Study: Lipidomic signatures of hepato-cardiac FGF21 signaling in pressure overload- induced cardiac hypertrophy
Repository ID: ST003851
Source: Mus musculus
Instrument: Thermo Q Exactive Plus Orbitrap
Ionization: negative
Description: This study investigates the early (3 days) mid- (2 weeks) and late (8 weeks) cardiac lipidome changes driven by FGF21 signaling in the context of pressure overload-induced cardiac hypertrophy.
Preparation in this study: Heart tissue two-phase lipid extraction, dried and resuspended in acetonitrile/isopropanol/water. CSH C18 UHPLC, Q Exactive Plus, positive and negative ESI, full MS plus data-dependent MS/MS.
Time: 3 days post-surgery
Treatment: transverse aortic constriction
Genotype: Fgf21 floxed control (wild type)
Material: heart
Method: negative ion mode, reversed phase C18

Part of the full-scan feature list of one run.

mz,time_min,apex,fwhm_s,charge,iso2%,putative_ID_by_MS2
906.6247,11.63,8.3e5,17,1,-,PC 42:6; C50H88NO8P [M+HCOO]-
829.6453,11.63,3.4e5,16,1,-,
803.6301,11.64,1.3e7,14,1,12,SM 38:1;O2; C43H87N2O6P [M+HCOO]-
780.5560,11.66,1.3e6,12,-,-,
776.5614,11.68,5.5e6,13,1,13,C45H80NO7P [M-H]-
781.5594,11.69,5.8e5,12,-,-,
816.6138,11.83,2.9e5,19,-,-,
806.5934,11.88,5.3e6,15,1,12,
215.8454,11.89,3.9e5,20,-,-,
199.8503,11.89,3.6e5,13,-,-,
726.5458,12.07,4.1e6,13,1,11,C41H78NO7P [M-H]-
855.6609,12.09,1.6e6,13,1,16,SM 42:3;O2; C47H91N2O6P [M+HCOO]-
752.5610,12.10,6.2e5,14,-,-,
341.8580,12.13,3.0e5,61,-,-,
753.5646,12.13,3.0e5,15,-,-,
981.5383,12.18,2.7e5,29,-,-,
832.6091,12.20,1.5e7,25,1,13,
829.6458,12.20,3.7e6,15,1,14,SM 40:2;O2; C45H89N2O6P [M+HCOO]-
788.5613,12.27,8.0e5,13,1,-,
778.5770,12.27,4.9e5,15,1,14,
342.8558,12.29,5.0e5,73,-,-,
610.5422,12.37,2.6e6,9,1,8,
794.5719,12.37,1.6e6,13,1,13,PE 40:4; C45H82NO8P [M-H]-
724.5201,12.38,9.4e5,11,1,-,
818.5722,12.47,1.3e6,12,1,14,PE 42:6; C47H82NO8P [M-H]-
258.9010,12.49,9.9e5,9,-,-,
287.9039,12.60,2.7e5,36,-,-,
718.5406,12.66,1.1e6,13,-,-,PE 34:0; C39H78NO8P [M-H]-
728.5614,12.68,4.4e5,16,-,-,
719.5439,12.69,4.4e5,13,1,-,
859.6277,12.74,6.8e5,33,-,-,
258.9010,12.79,1.5e6,22,1,-,
199.8503,12.79,6.6e5,32,1,-,
215.8454,12.79,4.6e5,40,-,-,
198.8636,12.84,4.6e5,36,-,-,
776.5613,12.85,6.7e5,18,1,14,C45H80NO7P [M-H]-
401.8814,12.86,3.8e5,32,-,-,
200.8581,12.88,4.4e6,38,-,-,
258.9009,12.88,1.5e6,9,-,-,
201.8582,12.88,1.1e6,38,-,-,
259.9011,12.90,3.5e5,35,-,-,
636.5584,12.96,3.1e6,9,1,10,
750.5353,12.96,9.6e5,8,1,12,
752.5609,12.98,4.8e5,10,1,12,
653.5484,12.98,2.9e5,9,1,-,
806.5720,12.99,2.7e5,7,1,-,
212.9102,13.02,3.3e5,60,-,-,
744.5567,13.03,1.2e7,7,1,11,
893.4856,13.03,3.6e5,7,1,23,
858.6243,13.06,1.3e6,32,-,-,PC 38:2; C46H88NO8P [M+HCOO]-
764.5609,13.07,3.7e5,6,1,-,C44H80NO7P [M-H]-
794.5719,13.11,2.7e6,5,1,13,PE 40:4; C45H82NO8P [M-H]-
636.5580,13.11,1.7e6,4,1,8,
843.6608,13.11,1.3e6,5,1,15,SM 41:2;O2; C46H91N2O6P [M+HCOO]-
750.5350,13.11,4.6e5,4,1,-,
820.5876,13.11,4.4e5,5,1,15,
817.6458,13.12,1.4e7,6,1,13,SM 39:1;O2; C44H89N2O6P [M+HCOO]-
966.5752,13.12,3.0e5,6,1,21,
931.6230,13.12,2.7e5,7,1,-,
875.6873,13.14,8.5e5,4,1,13,
724.5389,13.14,2.8e5,16,-,-,
770.5718,13.16,2.6e6,4,1,12,
849.6715,13.16,4.5e5,5,1,-,
1185.7366,13.18,6.7e5,8,1,24,
820.6084,13.19,2.7e5,6,1,-,
825.6053,13.20,4.0e5,4,1,-,
918.6610,13.20,3.3e5,6,1,20,
892.6450,13.22,4.4e5,6,1,15,
846.6237,13.23,1.1e6,8,1,13,PC 37:1; C45H88NO8P [M+HCOO]-
723.5360,13.23,5.7e5,15,-,-,
828.5922,13.24,5.1e6,4,1,15,
778.5767,13.24,4.7e6,4,1,12,
609.5579,13.24,2.8e6,5,1,9,
802.5770,13.25,5.7e7,4,1,15,
902.5019,13.25,2.4e6,4,1,22,
951.5061,13.25,7.8e5,5,1,23,
950.5073,13.25,3.5e5,5,-,-,
582.5304,13.25,3.3e5,7,1,-,
843.6604,13.26,3.6e6,6,1,15,
624.5579,13.29,5.2e6,3,1,8,
738.5357,13.29,1.1e6,4,1,-,
650.5737,13.29,7.0e5,4,1,-,
641.5481,13.29,4.6e5,4,1,-,
792.6137,13.30,9.9e5,7,1,14,
656.5845,13.32,4.8e5,6,1,-,
702.5455,13.35,2.4e6,4,1,9,C39H78NO7P [M-H]-
200.8580,13.35,2.4e6,8,-,-,
258.9009,13.35,7.4e5,8,-,-,
201.8582,13.35,5.2e5,8,-,-,
780.5879,13.37,1.1e6,9,1,13,
804.5928,13.38,2.7e6,10,-,-,C47H84NO7P [M-H]-
806.5985,13.38,3.9e5,9,-,-,
818.6296,13.38,7.7e5,8,1,13,
758.5717,13.38,4.1e5,6,1,-,C42H81NO8P-
212.9102,13.38,3.0e5,11,-,-,
650.5741,13.40,4.2e6,4,1,9,
764.5514,13.40,1.2e6,4,1,15,
667.5641,13.40,4.6e5,4,1,-,
728.5615,13.42,5.6e6,5,1,9,
846.6685,13.42,3.3e5,4,1,-,
778.5768,13.44,8.6e6,4,1,-,C45H82NO7P [M-H]-
581.5269,13.44,8.7e5,8,1,-,
971.6534,13.44,3.8e5,5,1,24,
857.6761,13.45,3.1e7,4,1,15,SM 42:2;O2; C47H93N2O6P [M+HCOO]-
805.5960,13.45,1.4e6,9,-,-,
1006.6063,13.45,4.2e5,5,1,20,
797.6442,13.45,3.5e5,5,-,-,
847.6479,13.45,3.2e5,5,-,-,
934.6560,13.45,3.0e5,6,1,22,
874.6664,13.45,2.7e5,4,1,-,
831.6611,13.48,6.2e7,5,1,14,
980.5907,13.48,4.6e5,7,1,29,
821.6320,13.48,4.5e5,6,1,33,
945.6377,13.49,6.6e5,6,1,21,
771.6425,13.49,5.9e5,5,1,15,
848.6501,13.49,5.4e5,7,1,-,
771.6285,13.49,4.9e5,5,1,19,
899.6475,13.49,3.7e5,7,1,-,
979.5917,13.51,3.6e5,7,-,-,
834.6242,13.52,1.2e6,6,1,18,
730.5767,13.53,1.4e6,5,1,10,
860.6395,13.54,3.2e6,8,1,15,C46H90NO8P [M+HCOO]-
780.5924,13.55,1.9e6,5,1,13,
754.5766,13.57,4.1e6,4,1,11,
806.6084,13.58,5.3e5,4,1,16,
846.6022,13.60,5.2e5,4,1,15,PE 44:6; C49H86NO8P [M-H]-
638.5740,13.63,2.7e7,4,1,9,
752.5511,13.63,4.0e6,4,1,15,
628.5449,13.63,1.1e6,4,1,27,
706.5612,13.63,6.2e5,4,1,-,
655.5639,13.65,2.1e6,4,1,9,
746.5717,13.66,1.4e6,5,1,14,
804.5936,13.66,3.1e5,3,-,-,
772.5872,13.67,3.5e6,5,1,11,PE 38:1; C43H84NO8P [M-H]-
756.5923,13.67,9.2e5,5,1,16,
854.6737,13.67,6.2e5,3,1,-,
968.6515,13.67,2.7e5,3,-,-,
828.6584,13.70,2.1e6,4,1,11,
804.5819,13.70,1.4e6,4,1,16,
942.6355,13.70,8.8e5,4,1,-,
798.6031,13.70,4.9e5,4,1,-,C45H86NO8P [M-H]-
845.6478,13.70,2.9e5,4,-,-,
690.6051,13.72,4.7e6,4,1,10,
859.6924,13.72,1.0e6,5,1,13,
707.5951,13.72,4.7e5,4,1,-,
681.5794,13.73,2.4e6,4,1,10,
656.5569,13.73,3.7e5,3,1,-,
848.6190,13.73,3.3e5,4,1,-,
664.5898,13.74,3.0e7,3,1,11,
778.5668,13.74,4.9e6,4,1,15,
654.5608,13.74,1.0e6,3,-,-,
833.6773,13.74,1.0e6,5,1,16,
732.5770,13.74,6.2e5,4,1,10,
718.5093,13.74,2.8e5,3,1,-,
886.6557,13.75,3.7e5,6,1,16,
200.8580,13.76,2.3e6,10,-,-,
258.9009,13.76,7.7e5,10,-,-,
822.6032,13.76,7.5e5,4,1,-,PE 42:4; C47H86NO8P [M-H]-
201.8581,13.76,5.2e5,10,-,-,
243.8992,13.76,3.5e5,4,-,-,
871.6924,13.79,4.8e5,5,1,17,SM 43:2;O2; C48H95N2O6P [M+HCOO]-
845.6766,13.82,2.0e7,6,1,14,
994.6069,13.82,4.6e5,6,1,21,
913.6639,13.82,3.0e5,6,1,-,
835.6482,13.82,2.9e5,6,1,30,
862.6664,13.82,2.8e5,6,1,-,
959.6539,13.84,4.8e5,6,1,23,
856.6237,13.84,3.9e5,4,1,22,
877.7028,13.84,2.9e5,5,1,-,
637.5899,13.85,5.0e5,7,1,-,
652.5896,13.87,6.6e5,4,1,12,
751.5673,13.87,2.7e5,7,1,-,
830.6089,13.88,6.2e5,4,1,-,
806.6085,13.88,4.4e5,4,1,10,
678.6052,13.94,6.5e5,4,1,-,
652.5900,13.96,7.3e6,4,1,10,
766.5670,13.96,1.5e6,4,1,16,
669.5800,13.96,7.2e5,4,1,-,
642.5608,13.96,3.0e5,3,-,-,
730.5770,13.99,8.2e5,5,1,10,
684.6158,13.99,5.1e5,6,1,12,
820.6454,13.99,3.2e5,10,1,17,
756.5925,14.00,1.0e6,7,1,-,
842.6740,14.00,6.0e5,3,1,12,
244.8971,14.01,3.3e5,11,-,-,
198.8636,14.02,3.5e5,14,-,-,
243.8993,14.03,6.5e5,12,-,-,
200.8581,14.04,3.3e6,13,-,-,
258.9010,14.04,1.1e6,12,-,-,
678.6055,14.05,9.4e6,3,1,9,
792.5829,14.05,1.9e6,4,1,15,
201.8582,14.05,7.9e5,13,-,-,
695.5954,14.05,7.3e5,4,1,-,
668.5767,14.05,3.1e5,3,-,-,
245.8947,14.05,2.7e5,13,-,-,
758.6081,14.11,5.1e5,6,1,-,
973.6697,14.12,4.6e5,7,1,21,
859.6923,14.13,1.9e7,6,1,15,
1008.6224,14.13,4.3e5,7,1,26,
849.6639,14.13,3.0e5,7,1,35,
